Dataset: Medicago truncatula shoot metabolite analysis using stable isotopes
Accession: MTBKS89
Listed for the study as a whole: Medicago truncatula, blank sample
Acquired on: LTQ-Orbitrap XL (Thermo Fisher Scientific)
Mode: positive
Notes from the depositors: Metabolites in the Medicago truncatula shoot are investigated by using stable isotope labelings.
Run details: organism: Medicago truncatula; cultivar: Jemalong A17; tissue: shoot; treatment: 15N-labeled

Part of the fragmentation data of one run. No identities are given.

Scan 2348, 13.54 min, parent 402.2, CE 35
222.9;1.000
325.1;0.323
384.8;0.276
163.0;0.243
383.8;0.118
145.1;0.118
324.5;0.054
370.1;0.046
270.2;0.045
372.3;0.044
326.5;0.040
289.1;0.032

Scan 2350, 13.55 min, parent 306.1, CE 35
144.0;1.000
145.0;0.065

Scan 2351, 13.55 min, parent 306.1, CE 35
145.0;1.000
144.1;0.981
164.2;0.226

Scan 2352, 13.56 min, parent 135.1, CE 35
89.0;1.000
117.0;0.130
119.0;0.086
107.1;0.068
112.6;0.055
114.5;0.038
126.4;0.032

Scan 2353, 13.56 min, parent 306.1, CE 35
146.0;1.000
144.1;0.254
145.1;0.121
164.1;0.052
165.1;0.037

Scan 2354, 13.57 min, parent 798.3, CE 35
754.2;1.000
764.3;0.719
716.9;0.615
766.5;0.610
356.5;0.578
780.5;0.557
519.8;0.539
735.4;0.517
387.2;0.416
712.2;0.399
678.2;0.383
765.8;0.377
511.3;0.370
636.0;0.309
694.0;0.299
315.3;0.294
709.4;0.273
465.2;0.264
759.7;0.263
762.4;0.244
375.4;0.138
519.2;0.104
618.4;0.102
754.9;0.095
738.7;0.081

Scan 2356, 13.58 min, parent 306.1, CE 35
144.1;1.000
145.1;0.058

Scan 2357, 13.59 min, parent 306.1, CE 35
145.0;1.000
144.0;0.988
164.1;0.209
289.2;0.058

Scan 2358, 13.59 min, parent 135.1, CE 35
89.0;1.000
117.0;0.140
107.0;0.064
119.0;0.059
112.5;0.050
114.5;0.044
126.4;0.033
123.4;0.031

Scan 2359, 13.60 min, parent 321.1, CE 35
303.1;1.000
218.1;0.658
275.0;0.383
200.1;0.344
172.2;0.311
205.2;0.242
236.2;0.115
302.3;0.108
217.0;0.079
285.0;0.071
120.1;0.051
171.2;0.047
102.0;0.031

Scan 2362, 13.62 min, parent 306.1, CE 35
144.1;1.000
145.1;0.072

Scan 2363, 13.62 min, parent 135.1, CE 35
88.9;1.000
117.0;0.127
107.0;0.047
123.4;0.034

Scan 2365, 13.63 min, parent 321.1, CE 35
303.2;1.000
218.1;0.640
172.2;0.268
275.1;0.248
200.0;0.238
205.1;0.147
312.0;0.074
285.0;0.070
236.3;0.069
171.2;0.042
261.2;0.037
271.3;0.032

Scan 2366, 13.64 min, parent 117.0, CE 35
98.9;1.000
71.0;0.256
89.0;0.209
75.0;0.191

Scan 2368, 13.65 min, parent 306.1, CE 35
144.0;1.000
261.1;0.096
145.1;0.069

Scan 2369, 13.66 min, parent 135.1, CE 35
89.0;1.000
117.0;0.125
107.1;0.055

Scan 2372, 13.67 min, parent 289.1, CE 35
271.3;1.000
270.4;0.814
167.1;0.387
171.1;0.217
280.0;0.166
157.1;0.159
243.2;0.156
203.1;0.146
273.2;0.104
127.1;0.098
231.2;0.091
265.7;0.083
187.2;0.083
239.3;0.076
253.4;0.064
245.2;0.063
247.8;0.063
185.1;0.061
261.2;0.057
247.0;0.054
274.5;0.052
275.5;0.052
221.2;0.046
216.9;0.044
246.2;0.044
87.0;0.036
227.0;0.034
260.1;0.033

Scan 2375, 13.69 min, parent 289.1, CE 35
271.2;1.000
156.9;0.531
270.3;0.432
167.0;0.330
185.1;0.119
171.1;0.118
127.0;0.090
245.2;0.089
280.2;0.088
272.2;0.083
243.0;0.077
273.3;0.076
247.2;0.070
203.0;0.067
274.4;0.062
246.3;0.044
260.9;0.040
275.2;0.039
186.7;0.038
279.6;0.037
248.2;0.037
244.5;0.035
191.2;0.030

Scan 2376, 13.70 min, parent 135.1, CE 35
88.9;1.000
116.9;0.128
107.0;0.044

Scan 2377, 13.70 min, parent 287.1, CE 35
269.4;1.000
155.0;0.876
277.6;0.676
255.3;0.477
278.3;0.473
185.2;0.407
213.1;0.394
234.5;0.376
268.6;0.364
125.1;0.358
243.1;0.319
241.0;0.298
203.3;0.285
251.1;0.275
271.3;0.256
259.0;0.220
235.6;0.207
245.2;0.192
215.2;0.170
197.0;0.164
226.3;0.161
227.3;0.161
257.3;0.158
166.1;0.156
228.9;0.150
272.3;0.141
270.3;0.130
187.2;0.110

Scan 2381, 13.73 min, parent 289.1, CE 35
157.0;1.000
271.3;0.240
270.4;0.194
185.2;0.088
167.2;0.063
280.4;0.051
127.0;0.035

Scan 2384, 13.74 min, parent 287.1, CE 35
155.0;1.000
269.2;0.298
185.1;0.206
203.1;0.190
255.1;0.126
226.4;0.107
278.0;0.103
243.2;0.102
125.1;0.085
235.0;0.078
256.9;0.077
259.2;0.066
277.3;0.062
242.1;0.061
270.2;0.057
205.0;0.056
241.1;0.055
213.3;0.054
268.4;0.053
154.2;0.047
245.2;0.046
280.7;0.042
272.2;0.042
227.3;0.039
229.4;0.039
217.2;0.039
191.1;0.038
169.3;0.035

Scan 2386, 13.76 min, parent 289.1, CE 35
157.0;1.000
156.0;0.602
270.3;0.126
271.2;0.087
171.1;0.035

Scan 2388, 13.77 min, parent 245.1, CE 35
227.0;1.000
214.5;0.725
228.2;0.373
185.3;0.360
193.3;0.346
235.9;0.308
217.1;0.287
215.1;0.279
231.1;0.191
184.5;0.166
205.4;0.150
111.0;0.128
175.2;0.116
120.1;0.113
216.2;0.110
158.1;0.105
199.0;0.086
227.6;0.084
224.2;0.071
176.9;0.065
209.3;0.064
198.2;0.062
169.4;0.059
203.2;0.058
83.1;0.057
71.9;0.054
194.2;0.053
155.0;0.049

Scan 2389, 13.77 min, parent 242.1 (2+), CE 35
212.1;1.000
191.1;0.333
203.1;0.065
221.2;0.050
161.0;0.033
182.1;0.030

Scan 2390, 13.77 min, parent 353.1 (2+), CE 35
242.3;1.000

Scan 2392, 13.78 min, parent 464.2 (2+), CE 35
353.1;1.000
242.2;0.030

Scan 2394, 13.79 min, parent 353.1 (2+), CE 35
242.3;1.000

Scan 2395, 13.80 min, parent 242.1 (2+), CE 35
212.1;1.000
191.1;0.332
203.1;0.062
221.0;0.054
182.1;0.035

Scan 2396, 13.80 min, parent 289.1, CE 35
157.1;1.000
156.2;0.058
271.2;0.051
270.3;0.039

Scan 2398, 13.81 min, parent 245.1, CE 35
214.3;1.000
213.6;0.810
227.2;0.499
193.2;0.433
228.1;0.307
216.3;0.209
226.3;0.201
184.3;0.168
235.5;0.142
199.1;0.140
156.8;0.134
234.5;0.134
120.6;0.132
212.5;0.123
192.6;0.108
176.0;0.088
185.2;0.083
201.2;0.082
215.3;0.081
191.5;0.081
163.1;0.079
205.1;0.079
223.0;0.071
197.9;0.068
229.1;0.068
186.3;0.067
156.0;0.066
129.1;0.061

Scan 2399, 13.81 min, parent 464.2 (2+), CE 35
353.1;1.000
242.3;0.090

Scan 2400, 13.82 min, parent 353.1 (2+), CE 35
242.3;1.000

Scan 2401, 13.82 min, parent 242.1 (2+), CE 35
212.1;1.000
191.1;0.332
203.1;0.060
221.1;0.060
182.0;0.044

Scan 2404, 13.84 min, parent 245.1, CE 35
214.1;1.000
192.9;0.453
227.2;0.414
228.2;0.262
212.9;0.235
217.2;0.189
200.2;0.148
193.8;0.146
226.2;0.127
185.0;0.117
223.1;0.116
203.4;0.115
216.1;0.113
158.1;0.108
201.3;0.102
186.0;0.101
230.9;0.098
202.1;0.086
115.0;0.076
199.2;0.072
205.0;0.068
198.1;0.066
143.0;0.064
236.4;0.064
183.3;0.063
245.0;0.056
229.3;0.055
171.3;0.052

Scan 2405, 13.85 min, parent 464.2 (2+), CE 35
353.1;1.000
242.1;0.092
171.1;0.031

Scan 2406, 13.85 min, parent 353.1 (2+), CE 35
242.3;1.000

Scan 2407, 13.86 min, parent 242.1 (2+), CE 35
212.2;1.000
191.1;0.330
203.1;0.071
221.1;0.052
182.1;0.037

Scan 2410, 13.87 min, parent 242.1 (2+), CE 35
212.2;1.000
191.1;0.344
221.1;0.052
203.2;0.051
224.0;0.045
161.1;0.041
223.1;0.038
182.2;0.037
213.2;0.034

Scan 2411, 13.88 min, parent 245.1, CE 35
227.2;1.000
228.2;0.527
199.2;0.281
185.2;0.233
214.5;0.193
217.1;0.191
201.3;0.138
235.9;0.111
186.2;0.108
215.2;0.087
157.3;0.087
203.2;0.085
202.2;0.085
175.3;0.081
245.2;0.075
209.1;0.075
171.1;0.069
198.5;0.068
147.0;0.061
113.0;0.060
224.4;0.057
231.2;0.053
187.1;0.052
159.1;0.049
183.2;0.046
169.1;0.043
195.2;0.042
115.1;0.041

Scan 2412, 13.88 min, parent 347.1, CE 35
185.2;1.000
184.2;0.107

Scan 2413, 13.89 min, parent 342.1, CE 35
180.1;1.000

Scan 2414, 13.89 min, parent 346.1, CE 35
184.1;1.000
183.2;0.076

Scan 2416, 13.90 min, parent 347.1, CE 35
185.1;1.000
184.2;0.731
186.1;0.045
183.3;0.042

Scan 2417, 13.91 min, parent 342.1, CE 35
180.1;1.000

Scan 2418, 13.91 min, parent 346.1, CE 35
184.1;1.000
183.3;0.157

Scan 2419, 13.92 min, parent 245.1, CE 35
227.2;1.000
236.0;0.355
199.1;0.263
228.2;0.251
217.2;0.207
214.5;0.170
201.3;0.151
245.1;0.114
213.2;0.108
189.0;0.101
183.2;0.098
224.1;0.098
203.0;0.092
226.5;0.091
185.1;0.088
193.9;0.079
216.5;0.079
221.7;0.071
230.2;0.069
215.2;0.064
187.2;0.063
204.1;0.062
222.4;0.062
209.4;0.062
195.4;0.061
154.9;0.060
113.0;0.057
147.0;0.050

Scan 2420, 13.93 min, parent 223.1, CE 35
162.9;1.000
205.1;0.545
145.0;0.180
177.1;0.162
182.0;0.148
195.1;0.134
207.0;0.099
181.3;0.067
199.8;0.053
206.0;0.053
209.2;0.046
187.2;0.046
179.1;0.038
208.4;0.038

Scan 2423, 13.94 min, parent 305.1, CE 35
143.0;1.000
287.2;0.327
185.1;0.156
259.1;0.105
296.3;0.102
288.4;0.058
286.5;0.050
263.3;0.049
223.4;0.048
289.8;0.048
295.4;0.043
171.2;0.042
277.2;0.041
285.3;0.041
264.1;0.041
269.3;0.036
141.0;0.031
276.4;0.030

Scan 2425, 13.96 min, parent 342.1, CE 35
180.1;1.000
324.3;0.046

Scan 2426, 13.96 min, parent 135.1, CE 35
89.0;1.000
116.9;0.133
107.0;0.049
